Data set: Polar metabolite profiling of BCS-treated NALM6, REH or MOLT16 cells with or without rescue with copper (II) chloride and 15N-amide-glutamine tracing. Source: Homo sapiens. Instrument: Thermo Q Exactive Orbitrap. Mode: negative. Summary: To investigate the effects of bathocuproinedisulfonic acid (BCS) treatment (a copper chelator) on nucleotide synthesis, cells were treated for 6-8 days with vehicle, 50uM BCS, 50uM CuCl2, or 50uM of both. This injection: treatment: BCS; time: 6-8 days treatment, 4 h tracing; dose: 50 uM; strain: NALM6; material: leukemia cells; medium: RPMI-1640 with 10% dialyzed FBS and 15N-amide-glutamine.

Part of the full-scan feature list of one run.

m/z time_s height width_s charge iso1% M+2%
367.069 539 1.9e5 10 - - -
179.057 539 1.5e5 12 - - -
321.065 539 1.4e5 23 - - -
409.080 539 1.3e5 10 - - -
171.043 539 1.2e5 12 - - -
168.014 541 2.0e6 12 - - -
151.005 541 1.1e6 15 - - -
168.044 541 6.0e5 10 - - -
255.993 541 4.8e5 9 - - -
145.011 541 3.6e5 7 - - -
377.073 541 2.2e5 10 - - -
172.027 541 2.2e5 23 - - -
123.010 541 2.0e5 19 - - -
212.003 541 2.0e5 12 - - -
128.999 541 1.8e5 22 - - -
395.046 541 1.7e5 10 - - -
320.965 541 1.7e5 14 - - -
229.036 541 1.6e5 21 - - -
138.016 541 1.4e5 10 - - -
437.074 541 1.4e5 10 - - -
213.079 541 1.3e5 10 - - -
280.068 542 1.8e5 23 - - -
271.058 542 1.4e5 10 - - -
335.063 542 7.7e5 13 - - -
96.978 542 2.1e5 25 - - -
129.057 542 1.5e5 22 - - -
106.997 542 1.3e5 18 - - -
191.029 542 1.2e5 6 - - -
177.005 542 1.1e5 15 - - -
267.061 542 1.1e5 12 - - -
401.057 543 3.5e5 14 - - -
379.033 543 3.1e5 11 1 9 42
383.047 544 1.9e6 8 1 17 3
245.031 544 1.8e6 16 - - -
435.079 544 1.7e6 18 1 28 -
346.056 544 1.6e6 11 1 11 11
409.044 544 5.4e5 9 - - -
563.950 544 4.6e5 23 1 25 19
465.070 544 4.1e5 9 1 24 -
156.014 544 3.4e5 23 - - -
